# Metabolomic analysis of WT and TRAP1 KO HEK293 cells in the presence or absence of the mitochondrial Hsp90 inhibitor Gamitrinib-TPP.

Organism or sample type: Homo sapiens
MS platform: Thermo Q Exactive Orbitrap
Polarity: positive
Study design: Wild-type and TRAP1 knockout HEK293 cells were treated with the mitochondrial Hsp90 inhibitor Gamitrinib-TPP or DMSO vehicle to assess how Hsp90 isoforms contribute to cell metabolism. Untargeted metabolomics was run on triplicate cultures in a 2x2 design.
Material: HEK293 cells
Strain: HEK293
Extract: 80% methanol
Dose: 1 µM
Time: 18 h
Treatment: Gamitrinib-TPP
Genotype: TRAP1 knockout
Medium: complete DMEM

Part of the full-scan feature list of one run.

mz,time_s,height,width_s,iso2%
252.977,882,2.2e4,11,-
176.961,882,2.0e4,14,-
210.016,882,1.8e4,9,-
133.028,882,1.8e4,9,-
256.928,882,1.6e4,13,-
137.983,883,4.2e4,13,-
382.836,883,2.2e4,9,-
466.014,883,2.0e4,20,-
253.980,883,1.6e4,14,-
250.038,883,1.4e4,12,-
278.862,884,4.3e4,14,-
380.112,884,3.1e4,16,-
444.031,886,1.2e5,17,-
775.212,886,5.7e4,29,-
621.948,886,1.5e4,16,-
626.904,887,3.2e4,17,-
522.932,887,2.9e4,18,-
519.029,887,1.6e4,14,-
129.054,887,1.5e4,385,-
566.924,888,2.8e4,17,-
264.053,888,1.9e4,13,-
114.095,888,1.5e4,29,-
606.084,888,1.4e4,13,-
547.972,890,1.1e5,17,17
524.955,890,3.8e4,20,-
648.889,890,3.2e4,13,-
541.982,890,2.3e4,17,-
356.075,890,1.7e4,16,-
259.021,890,1.6e4,18,-
299.014,890,1.5e4,24,-
528.940,891,1.6e5,18,-
523.971,891,7.1e4,20,-
338.030,891,4.2e4,16,-
544.914,891,2.5e4,18,-
564.998,891,2.4e4,20,-
277.032,891,2.1e4,18,-
604.922,891,2.1e4,18,-
569.953,891,2.0e4,14,-
588.906,891,2.0e4,18,-
599.979,891,1.9e4,20,-
561.969,891,1.9e4,18,-
439.156,892,6.8e4,13,-
550.922,892,2.7e4,18,-
451.149,892,2.2e4,16,-
563.949,893,1.9e4,18,-
270.058,893,1.4e4,8,-
191.139,895,1.5e4,18,-
218.984,896,1.7e4,151,-
243.158,897,7.5e4,16,-
278.881,899,4.1e4,93,-
256.899,900,1.5e4,67,-
310.009,901,4.4e4,16,-
314.964,901,2.1e4,16,-
522.988,903,2.3e4,21,-
292.982,903,1.7e4,12,-
505.975,904,1.4e5,20,-
365.049,904,3.7e4,16,-
546.987,904,2.5e4,21,-
527.958,905,4.4e4,22,-
447.122,905,4.3e4,14,-
425.140,907,2.0e5,16,-
501.018,907,1.9e4,21,-
356.957,909,3.3e4,21,-
485.996,909,2.4e4,18,-
334.975,909,1.8e4,25,-
454.934,909,1.6e4,22,-
236.998,911,2.1e5,24,-
316.051,911,5.8e4,22,-
252.972,911,3.2e4,22,-
297.057,911,2.7e4,24,-
275.025,911,1.5e4,18,-
215.016,912,1.1e5,20,-
223.082,912,5.5e4,25,-
433.106,913,3.0e4,16,-
258.980,913,2.3e4,26,-
420.938,913,1.6e4,25,-
411.124,914,7.4e4,14,-
406.949,914,2.0e4,34,-
115.087,916,9.0e4,41,-
112.051,916,7.9e4,35,-
341.003,916,4.4e4,50,-
117.074,916,1.8e4,53,-
384.967,917,6.0e4,32,-
306.075,917,3.2e4,20,-
362.985,918,4.4e4,49,-
360.069,921,2.0e4,28,-
360.884,922,2.1e4,71,-
440.824,924,2.1e4,70,-
360.858,924,2.1e4,87,-
412.895,924,1.4e4,80,-
183.975,925,1.9e5,251,-
340.884,925,7.3e4,89,-
316.866,925,2.3e4,87,-
478.837,925,1.4e4,56,-
189.135,926,3.4e4,32,-
341.918,926,2.6e4,84,-
157.080,926,2.0e4,118,-
460.842,926,1.5e4,83,-
251.160,928,2.2e4,25,-
161.128,932,2.2e5,30,-
